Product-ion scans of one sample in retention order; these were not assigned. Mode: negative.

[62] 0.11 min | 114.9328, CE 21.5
x: [68.994,71.049,97.930,99.924,102.116,114.933]
I: [1124,312,817,6060,267,10000]

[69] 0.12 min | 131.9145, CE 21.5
x: [99.924,115.919]
I: [2157,10000]

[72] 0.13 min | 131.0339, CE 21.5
x: [70.103,85.065,86.095,87.044,99.924,113.925,131.034]
I: [10000,1384,1246,7354,9131,8604,3450]

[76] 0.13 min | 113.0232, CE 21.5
x: [68.994]
I: [10000]

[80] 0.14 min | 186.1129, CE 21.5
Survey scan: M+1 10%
x: [76.029,116.928,125.096,142.897,142.913,158.892,186.113]
I: [412,538,5913,1031,609,1874,10000]

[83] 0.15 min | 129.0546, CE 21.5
x: [53.994,67.886,84.984,85.028,85.897,99.924,108.856,114.038,116.927,129.054]
I: [1035,1100,10000,2148,1344,3293,1204,1118,1246,1884]

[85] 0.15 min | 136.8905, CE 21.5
x: [65.974,93.033,113.141,136.891]
I: [272,1544,274,10000]

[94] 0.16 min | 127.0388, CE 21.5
x: [69.904,69.909,83.049,127.039]
I: [5103,10000,2322,1942]

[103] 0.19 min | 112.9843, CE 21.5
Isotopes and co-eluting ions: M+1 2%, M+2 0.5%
x: [68.994,112.984]
I: [10000,978]

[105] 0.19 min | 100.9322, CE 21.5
x: [71.026,100.932]
I: [261,10000]

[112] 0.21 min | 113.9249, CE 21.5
x: [54.930,68.994,69.998,97.930,113.925]
I: [148,1899,1538,753,10000]

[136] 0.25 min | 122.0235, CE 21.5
x: [64.612,69.777,69.781,75.251,90.724,94.028,109.758,122.024]
I: [1069,3716,10000,1223,1149,2788,1028,8745]

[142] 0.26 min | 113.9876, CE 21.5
x: [55.963,68.994,69.998,70.961,90.970,97.930,113.987]
I: [616,10000,9567,3652,603,5006,995]

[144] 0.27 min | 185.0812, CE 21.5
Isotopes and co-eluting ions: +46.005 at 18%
x: [99.924,116.927,117.986,140.867,140.899,141.091,156.894,185.082]
I: [2153,2089,1270,2400,5488,10000,7617,9727]

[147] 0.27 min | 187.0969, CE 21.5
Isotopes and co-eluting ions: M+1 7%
x: [77.058,97.930,98.938,99.925,113.925,115.919,116.927,125.096,126.099,142.897,142.913,142.928,143.898,158.892,159.893,187.097]
I: [222,456,403,537,1113,352,503,4709,277,479,356,294,677,632,1245,10000]

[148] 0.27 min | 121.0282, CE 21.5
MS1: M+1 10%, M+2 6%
x: [61.064,90.864,94.028,100.925,112.149,121.028]
I: [288,282,514,449,324,10000]

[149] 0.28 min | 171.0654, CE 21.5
x: [53.073,63.945,70.057,97.930,97.963,113.925,114.932,115.919,126.880,127.075,127.112,134.893,136.890,171.065]
I: [1443,1186,1284,2558,1305,1947,3045,2203,2116,10000,1775,1525,1625,6279]

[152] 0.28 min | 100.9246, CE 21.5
x: [99.924,100.897,100.903,100.925,100.932]
I: [4856,62,130,7617,10000]

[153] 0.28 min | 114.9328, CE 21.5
x: [68.994,97.930,99.924,114.933]
I: [701,823,6938,10000]

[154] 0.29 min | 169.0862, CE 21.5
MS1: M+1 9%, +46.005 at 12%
x: [103.127,121.934,125.059,125.096,134.893,169.086]
I: [515,515,564,10000,1901,4158]

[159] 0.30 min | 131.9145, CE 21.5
x: [99.924,100.932,115.919]
I: [1973,676,10000]

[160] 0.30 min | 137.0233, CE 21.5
x: [93.033,137.023]
I: [10000,9181]

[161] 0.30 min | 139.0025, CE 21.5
x: [71.174,88.195,88.805,111.008,139.003]
I: [7705,2305,1896,5713,10000]

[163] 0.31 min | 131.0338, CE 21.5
x: [85.065,87.044,99.924,113.925,131.033]
I: [1249,3245,9863,10000,2749]

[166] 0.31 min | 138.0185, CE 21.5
x: [70.101,94.029,108.020,134.165,138.018]
I: [3806,567,770,507,10000]

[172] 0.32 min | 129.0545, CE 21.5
x: [84.984,85.028,99.924,101.023,129.055]
I: [10000,3574,6909,2151,2634]

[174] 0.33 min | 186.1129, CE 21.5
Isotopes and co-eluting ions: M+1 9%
x: [57.974,64.918,99.924,105.920,116.927,125.096,138.092,142.897,158.892,161.203,186.113]
I: [466,378,456,446,443,6235,508,508,1230,392,10000]

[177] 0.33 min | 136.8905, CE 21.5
x: [71.063,93.033,99.924,136.891]
I: [948,1730,271,10000]

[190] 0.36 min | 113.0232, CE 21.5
x: [68.994]
I: [10000]

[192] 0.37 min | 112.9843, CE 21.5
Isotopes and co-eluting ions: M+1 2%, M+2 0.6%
x: [68.994,112.984]
I: [10000,1006]

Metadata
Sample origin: Solanum lycopersicum
Acquired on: Thermo Q Exactive Plus Orbitrap
Preparation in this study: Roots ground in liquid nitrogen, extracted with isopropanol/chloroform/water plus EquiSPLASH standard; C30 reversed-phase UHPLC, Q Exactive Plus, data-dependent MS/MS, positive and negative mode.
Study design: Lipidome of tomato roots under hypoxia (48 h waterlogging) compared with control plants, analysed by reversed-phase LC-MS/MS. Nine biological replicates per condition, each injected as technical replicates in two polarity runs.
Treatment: hypoxia (48 h waterlogging)
Extract: isopropanol/chloroform/methanol lipid extraction
Material: roots
Method: C30 reversed phase, negative mode
Strain: Moneymaker
Data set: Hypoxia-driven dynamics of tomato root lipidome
